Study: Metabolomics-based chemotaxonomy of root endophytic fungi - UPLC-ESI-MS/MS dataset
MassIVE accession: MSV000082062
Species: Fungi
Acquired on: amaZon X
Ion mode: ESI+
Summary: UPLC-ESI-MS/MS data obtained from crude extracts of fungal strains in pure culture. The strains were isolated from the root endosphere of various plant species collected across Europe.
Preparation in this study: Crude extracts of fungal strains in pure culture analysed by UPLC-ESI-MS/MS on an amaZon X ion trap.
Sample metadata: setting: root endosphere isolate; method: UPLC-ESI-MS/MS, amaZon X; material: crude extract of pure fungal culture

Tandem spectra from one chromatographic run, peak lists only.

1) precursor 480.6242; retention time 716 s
strong (>30%): 315.116 326.272 353.245 379.230 405.293 419.318 445.104 456.670 461.308 462.287

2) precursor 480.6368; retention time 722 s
strong (>30%): 355.187
medium (5-30%): 283.169 356.163 404.227 405.294 461.259 462.278 463.314
weak (<5%): 353.182 433.344

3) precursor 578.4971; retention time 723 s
strong (>30%): 397.296
medium (5-30%): 236.049 238.065 294.088 398.318 415.343 504.369 531.229 532.312 560.318

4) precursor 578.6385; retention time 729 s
strong (>30%): 236.034
medium (5-30%): 237.070 238.097 294.090 532.373 560.381
weak (<5%): 272.102 295.041 397.334 476.348

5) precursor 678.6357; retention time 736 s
strong (>30%): 236.041 537.429 632.407
medium (5-30%): 237.044 294.112 535.491 537.592 538.449 633.380 660.436

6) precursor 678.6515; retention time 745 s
strong (>30%): 537.460 538.437
medium (5-30%): 236.048 533.341 534.401 535.512 551.448 632.412 641.308 659.421

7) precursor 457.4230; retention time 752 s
strong (>30%): 256.118 438.304 439.283 440.264
medium (5-30%): 228.077 270.101 284.122 298.142 312.167 326.136

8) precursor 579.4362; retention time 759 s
strong (>30%): 167.047 180.069 222.058 223.113 236.038 433.324 532.395 560.296 562.258
medium (5-30%): 193.962

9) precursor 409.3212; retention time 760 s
strong (>30%): 250.127 266.141 267.137 284.116 285.131 391.243
medium (5-30%): 221.179 249.156 268.149 362.285

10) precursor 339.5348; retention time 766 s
strong (>30%): 303.297 321.283
medium (5-30%): 185.169 213.156 227.159 241.181 255.192 269.173 304.282 322.288

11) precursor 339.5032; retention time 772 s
strong (>30%): 303.252 321.268
medium (5-30%): 177.160 213.105 227.199 241.227 255.203 269.187 304.272 322.279

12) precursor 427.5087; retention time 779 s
strong (>30%): 309.250 367.219 381.249 408.257 409.262 411.374
medium (5-30%): 267.061 271.165 333.209 410.331
